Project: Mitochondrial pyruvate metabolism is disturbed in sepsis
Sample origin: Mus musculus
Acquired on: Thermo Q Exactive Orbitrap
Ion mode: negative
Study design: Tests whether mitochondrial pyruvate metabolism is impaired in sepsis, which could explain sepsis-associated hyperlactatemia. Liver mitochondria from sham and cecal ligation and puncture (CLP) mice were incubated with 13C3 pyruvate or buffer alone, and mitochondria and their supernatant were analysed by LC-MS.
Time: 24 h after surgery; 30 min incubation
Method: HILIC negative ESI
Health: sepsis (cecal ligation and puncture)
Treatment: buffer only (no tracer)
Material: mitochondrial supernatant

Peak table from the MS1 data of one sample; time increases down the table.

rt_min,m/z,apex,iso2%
25.61,315.179,4.1e5,-
25.61,527.370,3.1e5,-
25.62,339.227,1.9e6,-
25.62,397.306,1.1e6,-
25.62,322.195,3.4e5,-
25.63,356.278,3.8e5,-
25.63,127.113,3.5e5,-
25.64,255.179,4.3e5,-
25.65,211.133,6.5e6,-
25.66,337.284,2.3e6,-
25.67,342.299,7.1e6,-
25.68,283.173,5.3e5,-
25.68,215.148,3.5e5,-
25.68,297.180,3.5e5,-
25.68,336.180,3.3e5,-
25.71,282.170,3.2e6,-
25.71,212.137,8.8e5,-
25.71,321.216,3.1e5,-
25.72,328.284,4.8e6,-
25.72,227.128,1.6e6,-
25.72,381.238,6.5e5,-
25.72,359.224,3.8e5,-
25.72,215.165,3.1e5,-
25.73,226.181,1.8e6,-
25.73,201.149,1.5e6,-
25.73,183.139,1.4e6,-
25.73,337.211,9.0e5,-
25.73,310.237,5.0e5,-
25.73,134.025,3.2e5,-
25.74,304.167,3.4e5,-
25.75,214.144,2.3e6,-
25.75,155.108,8.1e5,-
25.75,216.160,2.9e5,-
25.76,363.227,7.8e5,-
25.76,287.204,3.3e5,-
25.77,338.195,8.9e5,-
25.78,220.134,5.1e5,-
25.78,318.227,1.1e6,-
25.78,100.077,9.2e5,-
25.79,196.134,2.2e6,-
25.79,327.227,1.9e6,-
25.79,286.201,1.9e6,-
25.79,196.170,6.4e5,-
25.79,193.123,5.9e5,-
25.79,251.152,3.5e5,-
25.80,495.343,3.5e5,-
25.81,243.159,1.1e6,-
25.81,262.144,6.2e5,-
25.82,320.185,3.4e5,-
25.83,359.253,1.3e6,-
25.83,223.133,9.7e5,-
25.83,393.238,3.8e5,-
25.84,248.165,3.2e5,-
25.84,301.220,3.0e5,-
25.86,357.310,6.4e5,-
25.87,265.199,4.7e5,-
25.87,399.249,3.1e5,-
25.88,102.056,2.0e6,-
25.88,308.185,1.4e6,-
25.88,250.217,4.2e5,-
25.88,185.118,4.0e5,-
25.88,269.222,3.9e5,-
25.88,283.190,3.7e5,-
25.89,310.201,8.6e6,-
25.89,445.186,3.5e5,-
25.90,240.059,3.9e6,-
25.90,264.196,2.5e6,-
25.90,225.025,8.9e5,-
25.90,335.209,5.3e5,-
25.90,160.893,4.1e5,-
25.90,336.193,3.4e5,-
25.91,223.028,7.5e6,-
25.91,176.909,8.6e5,-
25.91,324.180,7.5e5,-
25.91,178.911,3.5e5,-
25.92,329.243,1.9e6,-
25.92,186.150,1.8e6,-
25.92,298.274,1.3e6,-
25.92,224.027,1.1e6,-
25.92,170.910,5.3e5,-
25.93,325.284,3.7e5,-
25.94,240.196,3.5e5,-
25.95,162.893,6.3e5,-
25.95,297.046,3.8e5,-
25.95,309.180,3.6e5,-
25.96,192.139,8.7e5,-
25.96,267.207,8.0e5,-
25.96,291.170,7.3e5,-
25.96,325.200,5.6e5,-
25.96,368.206,4.9e5,-
25.96,239.128,3.5e5,-
25.96,271.173,3.4e5,-
25.97,321.253,5.3e5,-
25.98,330.246,3.7e5,-
25.99,282.225,4.0e5,-
26.00,292.190,1.7e6,-
26.00,411.321,7.0e5,-
26.00,484.375,4.6e5,-
26.00,260.164,3.5e5,-
26.00,339.190,3.3e5,-
26.00,343.222,3.0e5,-
26.00,299.185,2.9e5,-
26.01,316.211,1.2e6,-
26.01,224.031,4.2e5,-
26.01,338.268,3.3e5,-
26.01,561.402,3.0e5,-
26.02,334.248,3.4e6,-
26.02,327.263,4.8e5,-
26.02,370.233,4.0e5,-
26.02,182.155,3.0e5,-
26.03,293.194,3.5e5,-
26.04,112.001,3.2e5,-
26.05,427.353,4.9e5,-
26.07,283.103,2.2e6,-
26.07,174.908,5.8e5,-
26.07,397.233,3.6e5,-
26.07,281.175,3.0e5,-
26.08,327.191,3.2e5,-
26.08,336.180,3.1e5,-
26.08,279.170,3.1e5,-
26.09,187.134,8.4e5,-
26.09,383.290,6.0e5,-
26.09,237.136,5.3e5,-
26.09,156.895,4.1e5,-
26.09,485.195,3.2e5,-
26.09,330.182,2.9e5,-
26.10,354.226,7.9e6,-
26.11,322.200,8.7e5,-
26.12,173.909,5.5e5,-
26.12,172.908,3.2e5,-
26.14,350.195,4.3e5,-
26.14,175.909,3.5e5,-
26.16,256.191,2.4e6,-
26.16,99.009,7.3e5,-
26.16,296.204,3.7e5,-
26.17,385.305,3.5e6,-
26.17,185.118,3.8e5,-
26.17,313.164,3.6e5,-
26.18,368.315,6.7e5,-
26.18,175.061,2.9e5,-
26.19,284.102,3.1e5,-
26.20,326.195,2.4e6,-
26.20,365.243,2.1e6,-
26.20,239.067,1.5e6,-
26.20,346.258,3.2e5,-
26.20,98.025,3.0e5,-
26.21,423.321,3.2e5,-
26.21,280.210,2.9e5,-
26.21,429.296,2.9e5,-
26.22,395.254,1.2e6,-
26.22,273.189,2.9e5,-
26.23,194.155,8.2e5,-
26.23,167.071,3.3e5,-
26.24,381.310,3.4e5,-
26.24,354.263,3.3e5,-
26.25,224.129,3.6e6,-
26.25,323.232,3.1e6,-
26.25,140.108,2.2e6,-
26.25,279.206,1.6e6,-
26.25,320.198,7.2e5,-
26.25,335.232,6.1e5,-
26.25,220.146,3.7e5,-
26.25,303.227,3.5e5,-
26.25,221.154,8.1e5,-
26.25,264.159,6.3e5,-
26.25,296.131,5.6e5,-
26.25,143.127,4.4e5,-
26.25,327.199,4.3e5,-
26.25,225.160,3.2e5,-
26.27,383.253,5.0e6,-
26.27,384.201,4.0e5,-
26.27,393.347,3.4e5,-
26.28,224.074,3.5e5,-
26.29,315.191,6.6e5,-
26.29,359.208,4.5e5,-
26.31,326.232,8.0e6,-
26.31,250.144,1.2e6,-
26.31,236.105,1.0e6,-
26.31,351.227,5.4e5,-
26.31,368.279,3.1e5,-
26.33,416.020,1.7e6,-
26.33,309.169,5.2e5,-
26.34,250.180,1.1e6,-
26.35,301.220,3.1e5,-
26.36,357.209,3.6e5,-
26.37,251.176,4.7e5,-
26.37,213.074,3.4e5,-
26.37,210.186,3.1e5,-
26.38,236.128,4.7e6,-
26.38,183.186,1.9e6,-
26.38,227.176,1.7e6,-
26.38,239.164,6.7e5,-
26.40,469.364,4.2e5,-
26.40,432.322,3.8e5,-
26.40,196.170,3.1e5,-
26.40,169.050,2.9e5,-
26.41,181.171,3.8e5,-
26.43,296.221,6.5e5,-
26.43,167.108,3.5e5,-
26.45,363.227,1.0e6,-
